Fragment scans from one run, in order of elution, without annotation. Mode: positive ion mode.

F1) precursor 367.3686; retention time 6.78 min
(367.370, 100)
(193.096, 91)
(156.123, 81)
(254.099, 77)
(321.253, 76)
(188.117, 72)
(147.115, 70)
(139.143, 69)
(156.101, 66)
(105.069, 64)
(305.275, 62)
(228.002, 60)
(226.252, 58)
(351.310, 58)
(97.098, 57)
(111.111, 57)
(149.126, 57)
(239.100, 56)

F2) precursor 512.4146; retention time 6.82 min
(512.415, 100)
(495.381, 48)
(96.927, 43)
(154.063, 43)
(89.058, 37)
(177.110, 37)
(410.976, 35)
(133.084, 34)
(510.265, 32)
(279.096, 31)
(390.320, 31)
(411.855, 31)
(496.396, 31)
(367.375, 29)
(472.381, 29)
(392.850, 29)
(446.399, 28)
(145.063, 27)

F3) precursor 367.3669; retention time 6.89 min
(367.364, 100)
(254.104, 58)
(351.426, 50)
(114.094, 49)
(280.008, 47)
(253.949, 41)
(190.163, 38)
(264.250, 38)
(251.099, 35)
(107.965, 35)
(140.123, 35)
(316.893, 35)
(322.263, 34)
(189.013, 33)
(324.358, 33)
(136.071, 32)
(211.990, 31)
(276.750, 31)

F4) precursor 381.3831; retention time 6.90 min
(381.383, 100)
(364.311, 51)
(96.085, 46)
(339.069, 44)
(97.097, 42)
(107.975, 40)
(115.082, 39)
(119.083, 39)
(360.330, 39)
(293.167, 39)
(186.184, 38)
(85.099, 37)
(155.178, 34)
(359.240, 34)
(269.209, 30)
(338.344, 30)
(167.042, 29)
(337.322, 28)

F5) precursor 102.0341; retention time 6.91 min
(88.023, 100)
(79.016, 48)
(97.031, 43)

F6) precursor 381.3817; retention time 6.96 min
(381.386, 100)
(339.273, 41)
(321.242, 37)
(343.243, 36)
(278.295, 35)
(135.001, 34)
(214.183, 34)
(120.989, 32)
(293.101, 31)
(326.933, 30)
(379.273, 30)
(80.950, 29)
(365.350, 29)
(107.962, 27)
(175.034, 27)
(337.330, 26)
(127.151, 25)
(336.703, 25)

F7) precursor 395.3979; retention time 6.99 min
(395.401, 100)
(80.952, 63)
(143.113, 52)
(332.340, 51)
(121.105, 49)
(378.327, 44)
(164.923, 42)
(218.111, 40)
(123.113, 36)
(198.070, 34)
(309.209, 33)
(141.044, 33)
(197.164, 33)
(377.361, 33)
(333.142, 32)
(377.326, 32)
(350.363, 31)
(292.829, 30)

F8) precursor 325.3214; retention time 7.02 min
(325.325, 100)
(283.205, 38)
(212.091, 36)
(279.972, 34)
(210.072, 33)
(303.085, 31)
(170.047, 28)
(323.302, 28)
(285.290, 27)
(244.046, 26)
(222.881, 26)
(265.192, 25)
(239.218, 24)
(220.073, 23)
(109.104, 22)
(281.915, 21)
(211.195, 21)
(308.257, 20)

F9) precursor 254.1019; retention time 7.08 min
(172.098, 100)
(254.100, 64)
(194.126, 33)
(197.051, 32)
(239.148, 28)
(97.997, 27)
(141.026, 25)
(158.098, 25)
(224.126, 25)
(139.994, 22)
(95.017, 21)
(124.046, 20)
(235.144, 18)
(233.096, 18)
(213.162, 16)
(177.069, 16)
(194.953, 16)
(237.227, 14)

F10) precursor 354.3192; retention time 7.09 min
(331.302, 100)
(354.319, 51)
(225.888, 48)
(313.294, 44)
(128.111, 41)
(167.122, 37)
(78.003, 37)
(314.294, 34)
(350.149, 33)
(121.070, 31)
(350.330, 31)
(280.258, 30)
(131.088, 30)
(331.031, 30)
(288.916, 29)
(320.845, 27)
(97.103, 26)
(242.991, 26)

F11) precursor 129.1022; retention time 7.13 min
(129.102, 100)
(128.046, 43)
(129.076, 38)
(128.086, 27)

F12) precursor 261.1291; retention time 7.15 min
(261.129, 100)
(244.119, 31)
(221.149, 29)
(167.075, 23)
(175.110, 23)
(239.952, 23)
(223.197, 3)

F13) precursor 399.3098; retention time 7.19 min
(399.310, 100)
(311.295, 15)
(218.960, 14)
(208.919, 11)
(186.114, 11)
(359.343, 10)
(297.120, 10)
(255.114, 10)
(223.885, 9)
(354.344, 8)
(397.330, 8)
(213.002, 8)
(245.951, 7)
(256.138, 7)
(363.319, 7)
(397.199, 7)
(147.176, 7)
(359.290, 6)

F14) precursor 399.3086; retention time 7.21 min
(399.309, 100)
(329.914, 17)
(230.991, 12)
(380.339, 11)
(166.114, 11)
(334.869, 11)
(269.137, 10)
(359.290, 10)
(114.086, 10)
(359.154, 9)
(200.074, 9)
(155.050, 8)
(397.329, 8)
(161.018, 8)
(164.932, 8)
(226.089, 8)
(268.981, 8)
(278.908, 7)

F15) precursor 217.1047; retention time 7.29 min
(177.071, 100)
(202.072, 60)
(173.064, 54)
(149.131, 51)
(160.085, 50)
(151.941, 10)
(152.979, 6)
(208.984, 6)

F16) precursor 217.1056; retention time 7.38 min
(217.105, 100)
(147.101, 44)
(195.196, 41)
(163.149, 35)
(90.973, 35)
(158.007, 27)
(173.088, 25)
(158.087, 24)
(202.129, 10)
(119.929, 3)

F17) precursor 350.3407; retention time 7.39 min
(350.344, 100)
(320.140, 54)
(135.120, 48)
(198.183, 48)
(97.062, 47)
(348.302, 43)
(137.136, 42)
(321.315, 41)
(97.099, 38)
(113.935, 38)
(268.123, 38)
(107.085, 34)
(249.194, 32)
(333.270, 31)
(235.134, 27)
(163.998, 26)
(294.278, 23)
(111.113, 22)

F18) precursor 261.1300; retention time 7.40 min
(261.131, 100)
(191.148, 27)
(177.113, 24)
(179.141, 21)
(214.186, 21)
(102.063, 16)
(184.097, 16)
(159.096, 14)
(175.113, 13)

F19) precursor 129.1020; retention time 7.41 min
(129.100, 100)
(102.055, 44)
(113.073, 32)
(122.939, 5)

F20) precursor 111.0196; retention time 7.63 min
(109.021, 100)
(97.011, 65)
(98.959, 51)
(101.011, 50)
(97.991, 38)

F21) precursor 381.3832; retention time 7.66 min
(338.336, 100)
(337.320, 54)
(379.257, 53)
(381.384, 50)
(219.173, 47)
(191.178, 46)
(335.331, 44)
(318.271, 43)
(306.103, 41)
(137.135, 36)
(187.997, 36)
(251.064, 36)
(350.361, 36)
(288.029, 36)
(159.977, 35)
(181.056, 33)
(278.294, 33)
(348.291, 31)

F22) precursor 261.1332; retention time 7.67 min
(261.132, 100)
(184.106, 54)
(220.146, 47)
(220.910, 44)
(189.144, 42)
(161.091, 42)
(185.893, 39)
(197.950, 31)
(244.213, 28)
(110.070, 26)
(259.136, 23)
(118.094, 21)
(220.187, 5)
(136.984, 4)
(230.208, 4)
(254.301, 4)

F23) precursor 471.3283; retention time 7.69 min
(471.327, 100)
(469.376, 39)
(289.177, 24)
(162.915, 23)
(141.023, 23)
(421.241, 22)
(337.960, 21)
(107.965, 20)
(251.044, 20)
(351.190, 18)
(133.082, 17)
(208.889, 17)
(460.415, 17)
(312.786, 16)
(341.213, 16)
(358.328, 16)
(429.141, 15)
(222.876, 15)

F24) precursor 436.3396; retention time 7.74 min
(406.333, 100)
(436.336, 62)
(171.163, 58)
(289.237, 55)
(302.232, 52)
(239.152, 45)
(156.143, 44)
(223.108, 44)
(383.176, 43)
(323.305, 42)
(338.954, 42)
(276.233, 39)
(419.328, 38)
(360.320, 36)
(392.349, 35)
(419.369, 35)
(429.193, 35)
(422.367, 33)

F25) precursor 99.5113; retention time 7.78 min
(88.003, 100)
(97.010, 88)
(98.002, 85)

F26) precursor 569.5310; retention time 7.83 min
(569.530, 100)
(315.199, 23)
(163.919, 21)
(175.116, 19)
(238.855, 18)
(124.086, 17)
(567.267, 16)
(129.074, 16)
(202.095, 16)
(464.838, 15)
(183.050, 15)
(209.933, 15)
(356.190, 15)
(111.065, 14)
(153.117, 14)
(219.206, 14)
(317.250, 14)
(123.093, 13)

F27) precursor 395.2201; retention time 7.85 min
(367.197, 100)
(331.169, 99)
(350.333, 92)
(355.082, 89)
(313.173, 88)
(393.243, 79)
(350.179, 78)
(160.991, 76)
(167.106, 72)
(281.346, 69)
(313.168, 69)
(159.997, 68)
(125.035, 66)
(154.013, 65)
(393.156, 62)
(136.932, 61)
(217.202, 61)
(306.307, 61)

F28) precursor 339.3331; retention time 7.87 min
(339.337, 100)
(125.097, 58)
(333.866, 37)
(256.921, 37)
(180.136, 33)
(337.119, 31)
(131.068, 28)
(135.119, 28)
(184.885, 28)
(197.918, 27)
(255.235, 27)
(143.122, 26)
(109.100, 25)
(303.321, 25)
(337.320, 24)
(107.080, 24)
(295.306, 23)
(98.094, 23)

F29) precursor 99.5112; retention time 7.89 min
(76.935, 100)
(97.011, 84)
(98.004, 79)

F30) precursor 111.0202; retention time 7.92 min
(100.011, 100)
(109.022, 47)
(91.013, 43)
(93.956, 39)
(97.011, 36)
(101.008, 33)
(88.005, 31)
(101.066, 8)

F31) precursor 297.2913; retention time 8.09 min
(297.290, 100)
(257.251, 65)
(239.237, 58)
(126.134, 33)
(256.873, 32)
(276.219, 31)
(280.175, 31)
(172.990, 30)
(279.228, 28)
(170.011, 27)
(184.889, 27)
(228.168, 26)
(159.079, 25)
(250.250, 25)
(83.087, 24)
(254.169, 23)
(224.144, 22)
(261.215, 22)

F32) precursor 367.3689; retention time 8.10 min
(323.350, 100)
(365.365, 90)
(181.898, 73)
(351.356, 71)
(157.132, 63)
(233.023, 61)
(154.165, 57)
(210.153, 56)
(365.253, 56)
(99.114, 54)
(320.258, 54)
(97.102, 53)
(223.900, 53)
(210.219, 52)
(189.164, 49)
(292.263, 47)
(367.374, 46)
(322.817, 45)

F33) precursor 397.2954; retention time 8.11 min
(397.299, 100)
(331.176, 31)
(379.773, 21)
(395.402, 21)
(395.303, 20)
(201.043, 20)
(369.189, 19)
(351.830, 18)
(350.336, 18)
(323.160, 17)
(174.021, 17)
(210.055, 17)
(322.036, 17)
(338.339, 16)
(333.173, 16)
(365.364, 15)
(113.137, 15)
(151.151, 15)

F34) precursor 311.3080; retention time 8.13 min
(311.306, 100)
(271.267, 65)
(101.061, 36)
(257.220, 35)
(104.063, 31)
(209.163, 30)
(183.069, 30)
(281.111, 29)
(309.288, 29)
(197.065, 28)
(205.148, 28)
(185.076, 27)
(176.065, 26)
(158.961, 25)
(184.895, 25)
(289.279, 23)
(269.105, 23)
(255.136, 21)

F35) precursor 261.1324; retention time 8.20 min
(261.131, 100)
(80.949, 28)
(178.137, 26)
(237.892, 17)
(132.991, 17)
(184.892, 15)
(238.027, 15)
(176.126, 14)
(244.021, 13)
(175.004, 11)
(253.924, 5)
(134.045, 2)

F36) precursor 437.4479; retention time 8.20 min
(437.450, 100)
(186.895, 43)
(297.096, 40)
(406.332, 40)
(337.330, 38)
(285.280, 37)
(219.033, 37)
(336.330, 37)
(398.233, 35)
(162.906, 34)
(195.122, 34)
(179.208, 34)
(354.973, 32)
(98.093, 31)
(380.141, 30)
(390.185, 30)
(405.495, 30)
(390.334, 29)

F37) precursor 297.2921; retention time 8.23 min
(297.294, 100)
(233.898, 65)
(90.975, 53)
(281.158, 50)
(129.923, 46)
(258.255, 43)
(145.123, 40)
(223.240, 40)
(231.899, 35)
(184.891, 35)
(103.076, 34)
(195.130, 34)
(239.090, 32)
(257.245, 32)
(227.958, 31)
(201.099, 30)
(236.814, 17)
(180.082, 4)

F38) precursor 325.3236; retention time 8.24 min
(325.324, 100)
(192.876, 53)
(212.089, 45)
(290.102, 43)
(233.151, 39)
(282.329, 38)
(285.279, 37)
(231.221, 34)
(323.300, 32)
(158.984, 31)
(171.148, 31)
(241.231, 31)
(323.347, 30)
(184.898, 27)
(197.110, 27)
(233.898, 27)
(261.907, 24)
(269.255, 23)

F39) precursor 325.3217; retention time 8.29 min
(325.323, 100)
(116.973, 37)
(180.928, 33)
(93.067, 31)
(282.321, 31)
(111.113, 30)
(125.135, 30)
(120.985, 29)
(240.160, 29)
(280.301, 29)
(185.002, 26)
(283.254, 26)
(323.311, 25)
(307.273, 25)
(292.126, 23)
(227.250, 23)
(213.018, 21)
(284.001, 19)

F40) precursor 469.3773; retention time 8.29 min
(469.383, 100)
(467.379, 33)
(279.090, 26)
(332.823, 23)
(250.177, 21)
(213.042, 19)
(427.282, 19)
(382.330, 18)
(102.087, 17)
(305.192, 17)
(405.354, 17)
(466.413, 17)
(251.175, 17)
(287.122, 17)
(294.097, 17)
(180.007, 16)
(216.983, 16)
(305.286, 16)

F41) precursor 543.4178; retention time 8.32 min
(219.171, 100)
(190.903, 86)
(367.261, 86)
(270.976, 73)
(540.610, 69)
(255.173, 68)
(83.017, 67)
(104.108, 63)
(355.143, 63)
(161.096, 62)
(250.092, 62)
(397.355, 53)
(464.687, 53)
(211.067, 51)
(277.183, 51)
(535.767, 50)
(541.479, 50)
(280.900, 49)

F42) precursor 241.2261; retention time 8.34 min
(241.227, 100)
(85.101, 41)
(203.138, 30)
(201.072, 25)
(127.084, 18)
(196.183, 4)
(217.909, 4)

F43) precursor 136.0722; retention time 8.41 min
(136.072, 100)
(119.061, 15)
(117.961, 15)
(95.973, 1)
(120.146, 1)

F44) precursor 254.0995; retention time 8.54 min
(254.098, 100)
(172.099, 56)
(210.226, 33)
(95.081, 33)
(140.044, 28)
(195.084, 26)
(213.113, 26)
(169.188, 25)
(87.046, 23)
(252.154, 22)
(163.135, 22)
(173.978, 22)
(184.882, 20)
(211.225, 18)
(208.104, 15)
(127.086, 12)

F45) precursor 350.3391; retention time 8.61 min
(350.341, 100)
(141.126, 12)
(141.031, 9)
(151.098, 8)
(193.164, 8)
(111.089, 8)
(240.115, 7)
(187.092, 7)
(230.137, 7)
(295.686, 7)
(312.359, 7)
(321.311, 7)
(112.118, 7)
(139.964, 6)
(207.167, 6)
(111.112, 6)
(153.032, 6)
(222.083, 5)

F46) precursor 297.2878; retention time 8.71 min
(297.287, 100)
(90.980, 57)
(230.131, 50)
(154.121, 44)
(192.135, 42)
(184.885, 41)
(123.954, 40)
(258.261, 37)
(295.265, 37)
(80.948, 35)
(198.024, 35)
(139.039, 34)
(124.045, 33)
(156.169, 33)
(225.190, 31)
(185.166, 29)
(163.051, 29)
(171.146, 29)

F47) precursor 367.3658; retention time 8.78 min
(365.354, 100)
(308.258, 75)
(179.139, 62)
(253.190, 62)
(263.996, 62)
(297.854, 61)
(320.311, 60)
(254.096, 58)
(323.311, 58)
(350.347, 58)
(351.330, 58)
(202.900, 57)
(324.330, 56)
(170.185, 55)
(195.172, 53)
(196.211, 52)
(307.277, 52)
(365.113, 51)

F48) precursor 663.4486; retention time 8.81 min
(663.447, 100)
(552.316, 61)
(495.261, 57)
(440.217, 56)
(439.205, 55)
(661.504, 54)
(184.893, 51)
(579.249, 50)
(530.851, 41)
(147.114, 40)
(622.261, 40)
(592.239, 40)
(661.441, 39)
(173.056, 38)
(328.086, 38)
(259.093, 36)
(551.316, 36)
(252.047, 35)

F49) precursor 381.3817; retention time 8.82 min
(381.377, 100)
(338.340, 53)
(320.328, 37)
(364.371, 31)
(241.228, 24)
(257.125, 23)
(123.114, 22)
(155.115, 22)
(210.183, 21)
(111.077, 21)
(348.285, 21)
(165.925, 20)
(240.269, 20)
(120.986, 19)
(321.316, 19)
(166.151, 19)
(194.188, 19)
(117.092, 19)

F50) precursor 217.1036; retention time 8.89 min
(217.105, 100)
(90.975, 28)
(80.946, 15)
(193.020, 13)
(85.042, 12)
(136.084, 11)
(160.085, 11)
(190.150, 10)
(199.170, 10)
(133.929, 9)
(157.068, 7)
(91.031, 2)
(135.852, 1)
(214.802, 1)

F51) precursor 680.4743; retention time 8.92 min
(663.450, 100)
(664.448, 79)
(552.333, 60)
(607.383, 43)
(383.144, 42)
(327.076, 41)
(495.262, 40)
(363.190, 39)
(440.206, 38)
(226.947, 35)
(551.326, 34)
(439.204, 33)
(307.937, 30)
(117.056, 29)
(244.146, 29)
(677.447, 27)
(278.242, 26)
(329.150, 23)

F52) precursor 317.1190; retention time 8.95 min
(317.119, 100)
(203.073, 44)
(315.180, 38)
(90.972, 34)
(148.932, 33)
(268.112, 30)
(132.980, 29)
(315.137, 27)
(269.865, 27)
(208.919, 26)
(272.180, 26)
(238.909, 23)
(213.066, 21)
(249.082, 19)
(297.100, 14)
(219.175, 13)
(158.138, 3)
(203.149, 3)

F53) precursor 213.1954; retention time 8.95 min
(213.195, 100)
(170.977, 60)
(157.035, 41)
(169.092, 41)
(154.154, 39)
(195.123, 35)
(135.100, 34)
(131.089, 33)
(94.062, 32)
(211.126, 31)
(183.083, 28)
(170.193, 22)
(92.047, 17)
(135.123, 11)

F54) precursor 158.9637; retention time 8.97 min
(90.975, 100)
(142.108, 38)

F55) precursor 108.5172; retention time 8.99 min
(100.508, 100)
(102.293, 78)

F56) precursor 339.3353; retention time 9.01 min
(339.335, 100)
(241.232, 23)
(293.308, 22)
(337.104, 22)
(199.184, 21)
(321.309, 21)
(131.066, 19)
(294.317, 19)
(194.146, 19)
(204.068, 19)
(83.080, 18)
(97.098, 17)
(212.072, 17)
(295.905, 17)
(98.077, 16)
(95.085, 16)
(168.179, 16)
(238.973, 16)

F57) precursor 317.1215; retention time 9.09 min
(317.122, 100)
(80.948, 54)
(315.176, 54)
(203.183, 45)
(205.038, 36)
(205.138, 36)
(302.141, 30)
(252.903, 30)
(256.119, 30)
(290.191, 29)
(155.172, 27)
(199.036, 27)
(148.936, 26)
(202.945, 24)
(222.965, 21)
(219.985, 16)
(119.030, 4)

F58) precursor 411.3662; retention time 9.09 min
(409.406, 100)
(376.320, 70)
(350.343, 70)
(366.374, 70)
(110.107, 52)
(249.233, 52)
(266.178, 51)
(98.915, 49)
(393.354, 48)
(409.488, 48)
(348.335, 44)
(338.348, 43)
(376.908, 43)
(204.068, 43)
(292.264, 43)
(294.276, 43)
(324.270, 43)
(190.905, 42)

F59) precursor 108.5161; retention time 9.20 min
(101.527, 100)

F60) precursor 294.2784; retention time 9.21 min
(294.280, 100)
(158.965, 65)
(226.949, 49)
(90.976, 48)
(213.116, 30)
(86.096, 29)
(151.147, 27)
(228.160, 23)
(208.087, 23)
(229.062, 21)
(235.199, 21)
(186.125, 20)
(179.070, 19)
(224.067, 19)
(103.035, 18)
(259.234, 17)
(176.972, 17)
(192.182, 15)

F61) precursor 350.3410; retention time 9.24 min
(350.340, 100)
(182.157, 7)
(158.964, 6)
(267.708, 6)
(170.152, 5)
(243.131, 5)
(333.317, 5)
(135.117, 5)
(178.170, 5)
(123.084, 5)
(226.948, 5)
(323.347, 5)
(89.058, 5)
(121.101, 5)
(168.143, 5)
(308.331, 5)
(250.276, 5)
(216.923, 4)

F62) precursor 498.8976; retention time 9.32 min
(158.961, 100)
(226.950, 99)
(496.308, 84)
(173.082, 76)
(466.547, 69)
(96.920, 67)
(282.888, 61)
(165.010, 59)
(271.033, 58)
(297.151, 54)
(497.364, 53)
(165.137, 52)
(395.809, 52)
(90.974, 51)
(155.029, 50)
(200.869, 50)
(259.907, 49)
(184.885, 48)

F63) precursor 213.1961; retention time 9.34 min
(213.199, 100)
(195.092, 63)
(170.194, 58)
(195.128, 52)
(170.095, 43)
(196.091, 43)
(141.105, 42)
(172.938, 40)
(120.083, 39)
(170.214, 30)
(174.881, 9)
(160.845, 5)
(190.035, 5)

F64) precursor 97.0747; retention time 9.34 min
(97.075, 100)
(79.822, 2)

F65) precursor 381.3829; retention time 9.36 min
(381.379, 100)
(226.943, 47)
(379.383, 42)
(197.116, 31)
(321.321, 31)
(325.327, 30)
(173.019, 30)
(336.291, 29)
(268.057, 28)
(202.099, 27)
(277.295, 25)
(259.132, 25)
(241.223, 24)
(307.742, 24)
(325.998, 23)
(311.145, 23)
(338.348, 23)
(83.082, 22)

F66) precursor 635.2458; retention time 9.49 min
(635.240, 100)
(430.908, 48)
(633.566, 48)
(352.804, 42)
(576.225, 42)
(469.322, 37)
(393.180, 36)
(222.876, 35)
(563.218, 35)
(565.277, 35)
(155.103, 34)
(407.144, 34)
(631.458, 34)
(290.144, 34)
(439.864, 33)
(141.105, 31)
(177.123, 31)
(242.840, 31)

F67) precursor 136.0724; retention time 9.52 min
(136.074, 100)
(117.959, 43)

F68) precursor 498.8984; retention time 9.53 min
(226.952, 100)
(390.115, 66)
(158.970, 54)
(216.921, 49)
(265.180, 47)
(256.221, 41)
(292.863, 41)
(440.323, 40)
(179.984, 37)
(248.879, 37)
(229.014, 36)
(296.996, 36)
(319.245, 36)
(282.821, 35)
(154.056, 34)
(165.109, 34)
(429.329, 34)
(226.868, 33)

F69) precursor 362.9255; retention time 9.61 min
(226.950, 100)
(361.146, 58)
(90.974, 47)
(158.962, 41)
(361.238, 39)
(226.973, 30)
(184.887, 23)
(235.248, 22)
(293.874, 22)
(322.354, 21)
(107.964, 19)
(199.101, 18)
(293.132, 17)
(344.349, 17)
(292.274, 16)
(83.060, 15)
(319.850, 15)
(226.120, 14)

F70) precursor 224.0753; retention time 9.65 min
(224.075, 100)
(207.128, 30)
(182.189, 27)
(125.082, 26)
(164.956, 23)
(107.973, 22)
(161.964, 20)
(181.080, 19)
(206.996, 19)
(165.115, 10)
(184.070, 6)
(101.888, 3)

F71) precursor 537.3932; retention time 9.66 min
(537.396, 100)
(216.924, 5)
(504.014, 5)
(268.956, 4)
(280.965, 3)
(218.079, 3)
(380.022, 3)
(337.112, 3)
(249.171, 3)
(464.827, 3)
(154.072, 3)
(184.891, 3)
(136.958, 3)
(227.998, 3)
(517.425, 3)
(467.360, 3)
(523.385, 3)
(151.103, 3)

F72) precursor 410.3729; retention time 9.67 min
(410.375, 100)
(377.333, 31)
(376.315, 27)
(226.951, 23)
(253.115, 20)
(137.137, 19)
(184.893, 18)
(341.158, 18)
(276.137, 18)
(230.195, 16)
(360.320, 16)
(170.160, 15)
(214.127, 15)
(235.239, 15)
(408.393, 15)
(107.962, 15)
(194.149, 15)
(154.065, 14)

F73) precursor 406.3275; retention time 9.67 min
(406.328, 100)
(360.326, 42)
(363.316, 26)
(142.941, 24)
(258.918, 24)
(129.105, 23)
(349.194, 22)
(404.244, 22)
(107.969, 20)
(293.104, 19)
(126.028, 18)
(266.175, 18)
(308.112, 18)
(163.004, 18)
(183.108, 18)
(392.353, 17)
(359.163, 16)
(200.945, 16)

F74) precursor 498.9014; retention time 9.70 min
(226.953, 100)
(362.925, 57)
(497.383, 57)
(120.969, 46)
(133.091, 44)
(197.066, 42)
(240.088, 40)
(391.054, 40)
(242.847, 39)
(386.104, 39)
(158.966, 38)
(206.890, 38)
(320.859, 38)
(496.822, 38)
(491.823, 37)
(219.178, 37)
(296.991, 35)
(429.303, 35)

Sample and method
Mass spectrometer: maXis
Run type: blank
Method: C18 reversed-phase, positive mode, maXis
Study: Skin of the Hadza - C18-LC-MS/MS Positive Polarity
Repository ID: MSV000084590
